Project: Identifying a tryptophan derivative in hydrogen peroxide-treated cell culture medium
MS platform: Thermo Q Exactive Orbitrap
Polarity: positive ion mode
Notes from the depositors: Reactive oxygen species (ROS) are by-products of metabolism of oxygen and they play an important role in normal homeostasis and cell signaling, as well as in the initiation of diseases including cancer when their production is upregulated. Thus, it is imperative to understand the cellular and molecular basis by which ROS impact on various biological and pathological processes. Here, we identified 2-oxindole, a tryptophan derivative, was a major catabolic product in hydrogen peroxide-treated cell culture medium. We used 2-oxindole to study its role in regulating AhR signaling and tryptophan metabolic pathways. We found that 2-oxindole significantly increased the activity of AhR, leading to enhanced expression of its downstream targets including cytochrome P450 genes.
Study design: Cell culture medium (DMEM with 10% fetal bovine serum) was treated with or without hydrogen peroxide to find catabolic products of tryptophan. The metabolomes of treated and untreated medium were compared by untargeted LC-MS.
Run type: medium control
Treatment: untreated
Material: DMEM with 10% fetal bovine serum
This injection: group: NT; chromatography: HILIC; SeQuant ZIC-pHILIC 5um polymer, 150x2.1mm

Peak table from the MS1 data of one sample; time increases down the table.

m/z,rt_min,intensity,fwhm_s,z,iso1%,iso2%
133.070,7.46,1.5e5,11,-,-,-
212.037,7.46,1.3e5,8,-,-,-
132.077,7.46,1.3e5,16,-,-,-
127.074,7.46,1.2e5,15,-,-,-
133.076,7.46,1.0e5,13,-,-,-
175.010,7.46,7.1e4,16,-,-,-
303.522,7.46,6.8e4,13,-,-,-
340.106,7.46,6.0e4,16,-,-,-
305.049,7.46,5.7e4,10,-,-,-
146.081,7.46,5.0e4,19,-,-,-
147.983,7.46,3.6e4,22,-,-,-
318.124,7.49,1.5e5,26,-,-,-
212.149,7.49,1.2e5,18,-,-,-
131.019,7.49,1.0e5,10,-,-,-
126.077,7.49,9.0e4,16,-,-,-
191.079,7.49,8.3e4,13,-,-,-
102.067,7.49,8.1e4,15,-,-,-
121.072,7.49,4.8e4,7,-,-,-
186.123,7.49,4.8e4,58,-,-,-
130.967,7.49,3.6e4,24,-,-,-
84.045,7.54,1.4e5,14,-,-,-
136.063,7.54,1.2e5,20,-,-,-
137.016,7.54,9.8e4,12,-,-,-
167.092,7.54,8.8e4,16,-,-,-
261.086,7.54,7.5e4,14,-,-,-
76.076,7.54,6.3e4,15,-,-,-
560.146,7.56,2.0e5,16,-,-,-
559.150,7.56,7.9e4,18,-,-,-
171.076,7.56,7.1e4,12,-,-,-
117.068,7.56,5.6e4,8,-,-,-
538.164,7.56,4.0e4,10,-,-,-
503.153,7.56,3.7e4,13,-,-,-
198.076,7.56,3.4e4,21,-,-,-
307.043,7.58,4.2e5,25,1,9,13
168.089,7.58,3.4e5,13,-,-,-
162.076,7.58,1.3e5,17,-,-,-
219.076,7.58,6.1e4,21,-,-,-
145.049,7.58,4.7e4,12,-,-,-
377.043,7.58,4.6e4,12,-,-,-
160.024,7.58,4.5e4,12,-,-,-
